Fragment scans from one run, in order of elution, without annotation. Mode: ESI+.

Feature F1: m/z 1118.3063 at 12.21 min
HIGH	1118.309
MID	309.278 1114.804 1115.314 1115.817
LOW	265.246 310.274 1114.294

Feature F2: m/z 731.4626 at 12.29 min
HIGH	731.462
MID	134.980 156.962 301.208 325.212 453.239 475.217 621.484 729.441
LOW	476.226

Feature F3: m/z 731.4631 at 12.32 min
HIGH	731.462
MID	301.212 451.222 453.236 475.219 621.481 729.444
LOW	325.215 454.232 599.512

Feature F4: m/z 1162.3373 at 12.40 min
HIGH	1162.333
MID	309.279
LOW	247.247 265.253 310.284 311.287 613.426 1159.353 1159.857 1160.361

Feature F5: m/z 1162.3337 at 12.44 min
HIGH	1162.332
MID	309.279
LOW	265.252 310.281 311.288 613.426 789.529 1159.354 1159.868 1160.350

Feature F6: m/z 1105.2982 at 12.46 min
HIGH	1105.301
MID	309.274
LOW	265.254 310.285

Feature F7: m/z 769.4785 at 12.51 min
HIGH	769.477
MID	325.209 467.254 489.234
LOW	170.977 195.001 326.221 433.210 465.238 599.495

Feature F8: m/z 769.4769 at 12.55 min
HIGH	769.477
MID	195.003 325.211 467.252 489.241
LOW	146.983 170.979 490.238 766.532 767.461

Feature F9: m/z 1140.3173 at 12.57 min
HIGH	1140.319
MID	309.277
LOW	265.260 310.283 1137.332 1137.841 1138.341 1138.455 1138.812

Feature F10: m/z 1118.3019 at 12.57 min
HIGH	1118.310
MID	309.279 1114.803
LOW	310.282 1114.310 1115.324 1115.818 1116.315

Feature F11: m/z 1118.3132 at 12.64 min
HIGH	1118.307
MID	309.281 1114.824 1115.307
LOW	310.282 1114.303

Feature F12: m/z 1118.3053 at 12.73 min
HIGH	1118.304
MID	309.279 1114.801
LOW	310.283 1114.301 1115.310 1115.822 1116.326

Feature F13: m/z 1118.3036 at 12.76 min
HIGH	1118.308
MID	309.279 1114.807
LOW	265.249 1114.307 1115.231 1115.316 1115.826

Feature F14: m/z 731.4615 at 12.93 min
HIGH	731.464
MID	134.979 156.962 301.209 451.219 453.237 475.220 599.504 621.489
LOW	622.493

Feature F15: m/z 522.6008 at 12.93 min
HIGH	522.599
MID	283.262
LOW	381.333

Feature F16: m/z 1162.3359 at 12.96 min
HIGH	1162.334
MID	309.280
LOW	310.284 311.284 613.423 1159.356 1159.854 1160.355

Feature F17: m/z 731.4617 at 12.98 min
HIGH	731.462
MID	134.980 156.963 451.219 453.238 475.223 621.488 729.446
LOW	301.208 599.504

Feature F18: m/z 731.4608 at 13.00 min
HIGH	731.461
MID	134.978 156.962 301.212 325.216 451.217 453.240 475.219 621.487
LOW	599.506

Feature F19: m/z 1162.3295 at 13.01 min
HIGH	1162.334
MID	309.278 310.283
LOW	265.253 311.285 353.310 1159.364 1159.854

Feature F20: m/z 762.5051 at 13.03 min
HIGH	120.965 164.007 599.504 621.488 622.491 719.466 762.507
MID	439.221 600.502 720.471

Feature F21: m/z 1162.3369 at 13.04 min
HIGH	1162.332
MID	309.278
LOW	265.251 310.280 1159.862 1160.358

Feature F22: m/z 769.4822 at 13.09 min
HIGH	195.002 769.482
MID	325.213 467.254 489.232 575.503 576.507 597.494 598.491
LOW	146.982

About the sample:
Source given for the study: food metagenome
Instrument: maXis
Material: food and beverage
Method: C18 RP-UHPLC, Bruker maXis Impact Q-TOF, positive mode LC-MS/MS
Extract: ethanol
Title: Global Foodomics dataset 3500
